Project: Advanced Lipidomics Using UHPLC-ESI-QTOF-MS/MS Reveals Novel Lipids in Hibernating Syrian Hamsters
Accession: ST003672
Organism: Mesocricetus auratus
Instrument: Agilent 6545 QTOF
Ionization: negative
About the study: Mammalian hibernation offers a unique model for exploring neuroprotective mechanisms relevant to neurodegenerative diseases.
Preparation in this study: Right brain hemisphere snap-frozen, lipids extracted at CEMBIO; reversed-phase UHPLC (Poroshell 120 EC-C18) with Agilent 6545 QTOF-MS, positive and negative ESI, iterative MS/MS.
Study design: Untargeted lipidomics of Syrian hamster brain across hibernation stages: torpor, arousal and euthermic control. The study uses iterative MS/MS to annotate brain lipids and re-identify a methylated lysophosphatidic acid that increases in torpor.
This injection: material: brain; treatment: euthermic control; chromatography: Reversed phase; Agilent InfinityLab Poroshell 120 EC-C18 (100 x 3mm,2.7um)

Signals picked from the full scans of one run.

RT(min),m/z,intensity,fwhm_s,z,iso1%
0.68,325.065,9.0e3,2,1,12
0.69,287.056,1.1e4,3,-,-
0.71,174.041,1.8e5,3,1,7
0.71,130.051,7.3e4,3,1,6
0.71,577.128,2.6e4,2,1,20
0.71,138.970,1.1e4,2,-,-
0.71,188.056,8.2e3,3,-,-
0.71,401.051,8.0e3,2,-,-
0.72,128.036,4.8e5,2,1,5
0.72,122.969,2.4e5,2,-,-
0.72,303.083,1.2e5,3,1,12
0.72,285.073,9.0e4,3,1,12
0.72,273.038,8.7e4,2,1,7
0.72,308.098,6.4e4,2,1,11
0.72,296.008,5.3e4,2,1,9
0.72,146.046,4.8e4,2,1,6
0.72,124.991,4.0e4,2,-,-
0.72,102.056,3.1e4,2,1,5
0.72,322.114,2.6e4,2,1,13
0.72,115.004,2.2e4,3,1,5
0.72,166.017,1.6e4,2,-,-
0.72,210.007,1.6e4,2,-,-
0.72,328.034,1.4e4,2,-,-
0.72,105.019,1.3e4,2,-,-
0.72,240.018,1.2e4,2,-,-
0.72,123.968,1.1e4,2,-,-
0.72,245.043,1.0e4,2,-,-
0.72,114.019,8.2e3,2,-,-
0.72,178.018,8.2e3,2,-,-
0.72,152.002,8.1e3,2,-,-
0.72,185.021,8.1e3,2,-,-
0.72,314.018,7.7e3,2,1,19
0.72,333.059,7.3e3,2,-,-
0.72,200.056,7.3e3,2,-,-
0.72,260.078,7.0e3,2,-,-
0.72,124.966,6.9e3,2,-,-
0.72,140.035,4.3e4,2,-,-
0.72,132.030,3.7e4,2,-,-
0.72,218.103,2.8e4,2,1,11
0.72,165.040,2.0e4,2,-,-
0.72,167.021,1.9e4,2,-,-
0.72,190.018,1.7e4,2,-,-
0.72,134.894,1.7e4,2,-,-
0.72,112.040,1.6e4,2,1,7
0.72,133.014,1.4e4,2,-,-
0.72,218.013,1.4e4,2,-,-
0.72,217.083,1.3e4,2,-,-
0.72,137.024,8.4e3,2,-,-
0.72,187.072,7.4e3,2,-,-
0.72,1010.026,7.1e3,3,1,26
0.72,197.807,7.0e3,2,-,-
0.72,191.019,6.8e3,2,-,-
0.72,228.999,6.6e3,1,-,-
0.73,118.904,5.9e4,2,-,-
0.73,116.907,5.8e4,2,-,-
0.73,120.901,1.7e4,1,-,-
0.73,161.045,8.2e3,4,1,11
0.73,119.049,7.4e3,3,-,-
0.74,151.026,1.3e5,2,1,6
0.74,118.992,5.6e4,3,-,-
0.74,108.020,7.3e3,5,-,-
0.74,172.025,6.6e3,4,-,-
0.75,179.056,7.0e4,3,-,-
0.75,124.007,4.7e4,4,1,4
0.75,955.971,2.6e4,4,1,19
0.75,267.073,1.9e4,3,1,13
0.75,162.982,1.7e4,3,1,4
0.75,112.986,9.0e3,10,-,-
0.75,146.982,8.6e3,2,-,-
0.75,181.071,7.1e3,3,-,-
0.76,141.017,6.6e4,3,1,4
0.76,1081.898,1.3e4,3,1,24
0.76,212.065,7.5e3,2,-,-
0.77,145.062,3.8e4,5,1,7
0.77,112.051,2.3e4,3,1,5
0.77,156.991,1.0e4,3,1,6
0.77,338.244,8.4e3,8,1,19
0.77,134.047,7.6e4,3,-,-
0.77,135.031,5.5e4,5,1,6
0.77,111.020,2.8e4,4,1,7
0.77,104.035,1.1e4,8,1,7
0.78,118.050,1.3e4,5,-,-
0.80,130.087,2.2e4,4,1,8
0.80,115.020,8.8e3,3,-,-
0.81,164.071,1.2e4,4,1,14
0.81,144.045,6.7e3,3,-,-
0.82,180.066,7.9e3,3,-,-
0.84,135.044,1.1e4,2,-,-
0.87,100.933,7.3e3,15,-,-
0.87,368.059,6.7e3,2,-,-
0.88,138.019,1.3e4,3,1,10
0.97,179.071,1.4e4,3,1,11
1.01,133.014,8.7e3,30,-,-
1.03,239.059,6.5e3,4,1,26
1.04,223.028,1.1e4,4,1,17
1.07,473.218,1.6e4,4,1,29
1.49,199.170,2.1e4,3,1,14
1.72,441.203,9.2e4,3,1,25
1.78,213.186,6.5e3,4,1,19
1.83,168.972,7.9e3,148,-,-
